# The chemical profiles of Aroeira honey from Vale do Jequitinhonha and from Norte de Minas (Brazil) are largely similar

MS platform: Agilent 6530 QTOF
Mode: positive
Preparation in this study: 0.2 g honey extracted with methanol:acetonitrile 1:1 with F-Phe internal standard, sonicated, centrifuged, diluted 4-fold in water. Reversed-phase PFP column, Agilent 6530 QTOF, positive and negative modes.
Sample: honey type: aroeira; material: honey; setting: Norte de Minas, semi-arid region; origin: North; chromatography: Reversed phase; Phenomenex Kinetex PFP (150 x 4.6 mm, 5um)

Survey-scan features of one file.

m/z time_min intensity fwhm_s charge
715.201 6.58 2.4e3 11 -
310.078 6.58 2.0e3 8 -
710.196 6.58 1.5e3 9 -
379.185 6.58 1.5e3 3 -
381.051 6.58 1.3e3 13 -
164.986 6.58 1.3e3 5 -
204.102 6.58 1.2e3 13 -
333.111 6.58 1.2e3 17 -
207.033 6.58 9.6e2 28 -
127.039 6.59 3.5e3 15 -
144.080 6.59 2.9e3 13 -
331.147 6.59 2.1e3 13 -
174.091 6.59 1.8e3 10 -
753.153 6.59 1.4e3 9 -
264.576 6.59 1.2e3 7 -
262.107 6.59 1.1e3 7 -
114.056 6.59 1.0e3 5 -
534.157 6.60 2.1e3 10 -
250.108 6.60 1.7e3 11 -
141.003 6.60 9.7e2 3 -
544.114 6.61 2.0e3 7 -
145.050 6.61 1.6e3 5 -
871.244 6.61 1.6e3 4 1
730.169 6.61 1.1e3 10 -
112.957 6.61 1.1e3 5 -
564.114 6.61 1.1e3 5 -
855.271 6.62 3.6e3 6 1
382.059 6.62 3.0e3 11 -
391.287 6.62 1.8e3 8 -
202.084 6.62 1.6e3 7 -
117.057 6.62 1.4e3 8 -
553.147 6.62 1.3e3 4 -
369.113 6.63 3.7e3 4 1
210.049 6.63 1.8e3 6 -
122.067 6.63 1.8e3 5 -
701.219 6.63 1.5e3 10 -
499.169 6.63 1.2e3 5 -
861.282 6.63 1.1e3 6 -
547.134 6.63 1.0e3 4 -
332.112 6.63 4.0e3 12 -
188.068 6.63 1.7e3 7 -
230.078 6.63 1.6e3 12 -
314.101 6.63 1.4e3 11 1
679.230 6.63 1.2e3 9 -
102.047 6.64 3.8e3 5 -
454.171 6.64 2.7e3 9 1
255.984 6.64 1.6e3 4 -
292.025 6.64 1.5e3 13 -
405.171 6.64 1.1e3 7 -
535.158 6.64 1.0e3 10 -
148.076 6.65 2.7e3 5 -
515.186 6.65 1.9e3 5 -
339.106 6.65 1.5e3 15 -
302.011 6.65 1.3e3 7 -
264.572 6.65 1.0e3 6 -
149.100 6.66 1.1e3 7 -
546.148 6.66 1.1e3 7 -
293.174 6.68 1.3e3 12 -
302.115 6.68 3.5e3 4 -
210.053 6.69 1.5e3 3 -
496.190 6.69 1.0e3 14 -
691.252 6.69 9.5e2 4 -
320.125 6.70 2.9e3 4 -
311.071 6.70 1.6e3 3 -
144.103 6.70 1.0e3 7 -
301.187 6.70 9.7e2 3 -
162.131 6.71 1.6e3 19 -
154.977 6.71 1.1e3 8 -
201.063 6.71 1.0e3 8 -
530.207 6.72 2.1e3 8 -
265.022 6.72 1.3e3 9 -
485.210 6.72 1.2e3 7 -
365.106 6.73 1.8e3 23 -
349.178 6.73 1.1e3 6 -
242.100 6.74 2.2e3 3 -
220.119 6.74 1.7e3 3 -
141.004 6.74 1.3e3 20 -
160.076 6.74 1.3e3 5 -
178.120 6.74 1.2e3 5 -
551.186 6.74 1.1e3 7 -
339.158 6.74 1.5e3 6 -
511.190 6.74 1.2e3 5 -
106.973 6.75 9.5e2 9 -
232.134 6.76 3.6e3 37 -
175.919 6.76 1.0e3 3 -
120.909 6.77 1.1e3 7 -
114.947 6.77 1.0e3 9 -
322.131 6.78 1.7e3 4 -
245.077 6.78 9.8e2 5 -
223.064 6.79 1.3e3 4 -
354.155 6.79 3.5e3 5 1
120.954 6.79 1.6e3 32 -
234.150 6.81 1.2e3 17 -
141.959 6.82 1.2e3 22 -
379.105 6.82 9.7e2 6 -
260.101 6.83 1.0e3 4 -
152.982 6.84 1.4e3 11 -
125.023 6.84 1.1e3 6 -
156.079 6.84 1.0e3 7 -
110.071 6.84 3.7e3 4 -
122.968 6.84 1.5e3 6 -
230.130 6.84 1.3e3 3 -
149.059 6.85 1.6e3 4 -
148.075 6.85 1.4e3 5 -
263.106 6.85 9.4e2 4 -
279.159 6.86 1.2e3 6 -
141.001 6.86 1.1e3 8 -
191.118 6.87 4.2e3 4 -
173.108 6.87 2.3e3 4 -
134.062 6.87 1.3e3 5 -
219.048 6.87 1.1e3 12 -
175.920 6.87 9.4e2 14 -
132.045 6.88 1.8e3 3 -
221.093 6.88 1.5e3 12 -
349.139 6.90 1.1e3 4 -
170.996 6.90 1.0e3 19 -
230.082 6.90 4.1e3 4 -
247.109 6.90 3.8e3 4 -
266.140 6.90 2.7e3 5 -
175.087 6.90 2.1e3 12 -
284.148 6.90 1.4e3 5 -
321.143 6.90 1.3e3 3 -
114.951 6.90 1.1e3 10 -
140.959 6.90 1.1e3 6 -
405.101 6.90 9.5e2 4 -
273.184 6.90 9.5e2 25 -
511.193 6.91 1.7e3 4 -
158.061 6.91 1.3e3 13 -
262.108 6.91 1.1e3 8 -
333.105 6.91 9.7e2 16 -
298.127 6.92 1.4e3 6 -
376.160 6.93 1.2e3 5 -
279.163 6.93 1.1e3 4 -
240.943 6.94 2.7e3 149 -
365.135 6.94 1.1e3 4 -
105.034 6.94 9.5e2 14 -
246.113 6.95 1.3e3 6 -
216.979 6.95 1.0e3 17 -
315.158 6.95 1.7e3 17 -
398.149 6.95 1.4e3 10 -
135.044 6.95 1.0e3 29 -
294.134 6.96 3.9e3 8 -
543.183 6.96 2.0e3 4 -
140.956 6.96 1.4e3 10 -
167.033 6.96 1.2e3 12 -
363.116 6.97 1.0e3 10 -
250.107 6.98 1.3e3 4 -
204.100 6.98 1.1e3 7 -
241.945 6.99 2.7e3 81 -
146.060 6.99 1.9e3 3 -
123.117 6.99 1.7e3 6 -
265.024 6.99 1.4e3 54 -
114.066 6.99 1.0e3 14 -
265.027 7.00 1.1e3 7 -
363.191 7.00 1.1e3 4 -
221.091 7.00 1.0e3 5 -
112.956 7.01 2.1e3 12 -
102.942 7.01 1.1e3 3 -
137.964 7.01 1.3e3 37 -
110.073 7.01 1.1e3 5 -
391.189 7.01 9.4e2 5 -
295.140 7.02 9.7e2 11 -
193.931 7.03 1.1e3 29 -
234.151 7.04 1.1e3 7 -
132.103 7.04 9.7e2 8 -
511.194 7.05 3.3e3 5 -
315.160 7.05 1.6e3 5 -
353.303 7.05 1.2e3 14 -
303.147 7.05 1.2e3 19 -
139.040 7.05 1.2e3 14 -
119.049 7.05 9.5e2 4 -
206.118 7.06 1.3e3 5 -
257.092 7.06 1.2e3 4 -
126.950 7.06 1.1e3 12 -
260.092 7.07 2.7e3 6 -
279.159 7.07 1.5e3 8 -
400.149 7.07 1.5e3 3 -
224.093 7.07 1.3e3 10 -
165.057 7.07 1.0e3 5 -
150.091 7.09 9.6e2 5 -
367.150 7.10 1.7e3 4 -
162.131 7.10 1.2e3 5 -
138.963 7.10 1.1e3 7 -
245.079 7.10 1.0e3 12 -
289.156 7.11 2.6e3 3 1
383.144 7.11 1.1e3 12 -
398.145 7.12 1.6e3 27 -
255.270 7.12 1.1e3 38 -
108.046 7.13 2.1e3 5 -
132.101 7.13 1.1e3 18 -
135.045 7.13 1.1e3 6 -
313.126 7.13 1.0e3 8 -
154.977 7.13 9.7e2 3 -
309.095 7.14 3.0e3 4 -
140.954 7.14 1.0e3 5 -
126.947 7.15 1.1e3 3 -
264.127 7.15 9.6e2 4 -
107.049 7.16 2.6e3 6 -
285.153 7.16 1.8e3 13 -
383.150 7.16 1.1e3 16 -
368.133 7.16 1.0e3 13 -
109.028 7.16 9.3e2 9 -
349.140 7.17 4.1e3 4 -
130.066 7.17 3.4e3 7 -
371.123 7.17 9.5e2 4 -
276.124 7.17 3.0e3 4 -
315.159 7.17 1.5e3 7 -
140.958 7.17 1.3e3 8 -
145.078 7.17 1.3e3 4 -
231.083 7.18 1.4e3 28 -
339.106 7.19 3.1e3 12 -
133.928 7.19 2.3e3 19 -
345.109 7.19 2.2e3 3 1
267.143 7.20 2.6e3 10 -
216.980 7.20 9.5e2 22 -
234.149 7.21 1.1e3 8 -
496.194 7.22 1.7e3 5 1
414.269 7.22 1.1e3 11 -
127.074 7.22 9.8e2 10 -
391.186 7.22 2.8e3 3 -
111.045 7.22 1.1e3 27 -
173.107 7.23 2.2e3 4 -
217.108 7.23 1.9e3 4 -
365.106 7.23 1.4e3 31 -
254.103 7.23 1.1e3 14 -
240.944 7.24 2.9e3 8 -
351.076 7.24 9.4e2 6 -
116.931 7.25 1.4e3 7 -
123.099 7.25 1.1e3 13 -
292.118 7.25 1.0e3 20 -
126.968 7.26 1.2e3 11 -
192.103 7.27 2.5e3 9 -
194.118 7.27 1.7e3 16 -
441.801 7.27 1.4e3 43 -
350.121 7.27 1.3e3 3 -
185.111 7.28 1.4e3 43 -
333.104 7.28 1.4e3 18 -
146.098 7.28 1.1e3 11 -
245.077 7.28 1.0e3 6 -
201.123 7.28 9.3e2 13 -
148.076 7.28 2.8e3 4 -
391.285 7.28 1.7e3 31 -
238.108 7.28 1.1e3 5 -
108.079 7.28 1.0e3 5 -
382.149 7.29 1.8e3 26 -
439.208 7.29 1.6e3 4 -
428.184 7.29 1.1e3 3 -
193.929 7.29 1.0e3 6 -
191.119 7.31 1.9e3 4 -
160.076 7.32 3.4e3 4 -
520.200 7.32 1.1e3 4 -
151.031 7.32 1.1e3 9 -
166.960 7.32 1.1e3 12 -
389.182 7.32 1.0e3 7 -
118.086 7.33 3.3e3 17 -
243.942 7.33 1.0e3 11 -
146.059 7.33 9.6e2 10 -
167.050 7.33 3.9e3 4 -
170.081 7.33 2.0e3 4 -
137.063 7.33 1.4e3 8 -
413.159 7.33 1.1e3 6 -
109.045 7.34 3.8e3 4 -
123.061 7.34 2.9e3 5 -
111.061 7.34 2.8e3 4 -
465.189 7.34 1.6e3 4 -
138.964 7.34 1.4e3 19 -
105.034 7.34 1.4e3 15 -
228.043 7.34 1.0e3 3 -
108.081 7.34 9.7e2 3 -
101.039 7.35 3.8e3 4 -
117.058 7.35 3.1e3 5 -
128.144 7.35 3.0e3 24 -
315.157 7.35 1.8e3 29 -
139.108 7.35 1.0e3 5 -
382.144 7.36 1.7e3 4 -
333.183 7.36 1.3e3 4 -
245.079 7.36 1.3e3 11 -
350.126 7.36 1.1e3 5 -
379.102 7.36 9.4e2 9 -
129.046 7.37 1.1e3 6 -
412.161 7.38 1.4e3 16 -
144.102 7.38 1.0e3 16 -
141.002 7.38 1.4e3 56 -
130.086 7.38 1.3e3 15 -
123.099 7.38 1.1e3 12 -
120.954 7.39 1.5e3 19 -
509.178 7.39 1.4e3 4 -
247.107 7.39 1.3e3 5 -
158.059 7.39 1.3e3 6 -
308.114 7.39 1.1e3 5 -
334.142 7.41 1.7e3 4 -
244.942 7.42 2.1e3 129 -
152.982 7.42 1.3e3 20 -
351.080 7.42 1.2e3 9 -
261.130 7.42 1.1e3 8 -
350.123 7.43 1.5e3 11 -
305.116 7.43 1.3e3 3 -
179.072 7.43 1.1e3 6 -
335.129 7.43 1.0e3 6 -
108.079 7.44 1.1e3 8 -
104.009 7.44 1.1e3 14 -
293.114 7.44 1.0e3 5 -
124.040 7.44 1.0e3 15 -
216.103 7.45 3.7e3 6 -
193.932 7.45 1.2e3 6 -
133.066 7.45 9.4e2 8 -
158.060 7.46 3.7e3 4 -
154.051 7.46 2.0e3 4 -
382.147 7.46 1.7e3 14 -
159.066 7.46 1.4e3 4 -
141.000 7.46 1.2e3 6 -
176.108 7.47 2.3e3 5 -
133.063 7.47 1.1e3 3 -
126.949 7.47 1.0e3 20 -
319.165 7.48 2.0e3 3 -
190.088 7.48 1.2e3 18 -
149.057 7.49 2.8e3 5 -
241.944 7.49 2.6e3 68 -
310.095 7.49 2.2e3 11 -
120.908 7.49 1.6e3 4 -
303.146 7.49 1.6e3 11 -
109.101 7.49 1.2e3 6 -
279.160 7.49 1.6e3 55 -
341.143 7.50 2.1e3 6 -
134.942 7.50 1.1e3 21 -
322.128 7.51 3.9e3 4 -
258.171 7.51 1.8e3 18 -
166.960 7.51 1.3e3 3 -
273.184 7.51 1.1e3 19 -
129.103 7.52 1.4e3 7 -
289.118 7.52 1.0e3 4 -
308.114 7.53 1.8e3 4 -
309.120 7.53 1.2e3 3 -
245.079 7.53 1.1e3 13 -
150.113 7.53 1.1e3 14 -
123.044 7.53 9.4e2 3 -
313.130 7.54 2.9e3 8 -
126.949 7.54 1.1e3 4 -
220.134 7.55 2.6e3 5 -
120.954 7.55 1.4e3 51 -
373.182 7.55 1.2e3 3 -
351.085 7.55 9.8e2 4 -
175.919 7.55 9.6e2 23 -
323.202 7.56 1.4e3 8 -
353.305 7.57 1.1e3 8 -
281.102 7.57 9.9e2 4 -
367.102 7.58 4.0e3 5 1
309.099 7.58 2.6e3 4 -
391.191 7.58 1.4e3 4 -
414.270 7.58 1.2e3 38 -
362.123 7.58 9.9e2 6 -
165.055 7.59 1.4e3 4 -
301.192 7.59 1.4e3 4 -
493.181 7.59 1.1e3 5 -
224.095 7.59 9.6e2 6 -
502.192 7.60 3.4e3 10 -
170.996 7.60 1.4e3 7 -
292.121 7.60 1.2e3 6 -
136.076 7.60 3.8e3 4 1
391.283 7.60 1.7e3 32 -
542.185 7.60 1.5e3 9 1
138.965 7.60 1.4e3 9 -
129.103 7.60 1.1e3 6 -
166.959 7.61 1.3e3 18 -
216.980 7.61 9.9e2 13 -
465.185 7.61 9.8e2 6 -
126.968 7.62 1.2e3 16 -
133.066 7.63 1.2e3 4 -
297.240 7.64 2.1e3 71 -
116.931 7.64 1.5e3 13 -
202.086 7.64 1.5e3 4 -
351.081 7.65 1.2e3 10 -
365.107 7.66 1.7e3 18 -
152.980 7.66 1.6e3 11 -
291.136 7.66 1.5e3 6 -
451.173 7.66 1.2e3 4 -
254.101 7.66 9.6e2 3 -
398.179 7.67 1.6e3 2 -
301.189 7.67 1.5e3 4 -
194.117 7.67 9.8e2 8 -
334.129 7.68 3.6e3 5 -
393.298 7.68 1.5e3 55 -
273.186 7.68 1.1e3 8 -
265.025 7.68 1.0e3 5 -
313.135 7.69 1.2e3 6 -
320.115 7.70 2.5e3 4 1
402.114 7.70 1.9e3 10 1
475.173 7.70 1.8e3 4 1
154.977 7.70 9.8e2 16 -
165.102 7.71 3.0e3 5 -
133.065 7.71 1.7e3 6 -
162.092 7.71 1.6e3 5 -
360.110 7.71 1.4e3 3 -
152.983 7.71 1.4e3 4 -
281.139 7.71 1.3e3 4 -
135.081 7.71 1.1e3 13 -
335.129 7.71 1.1e3 6 -
223.064 7.71 9.8e2 18 -
302.106 7.71 9.7e2 5 -
150.091 7.71 2.5e3 11 -
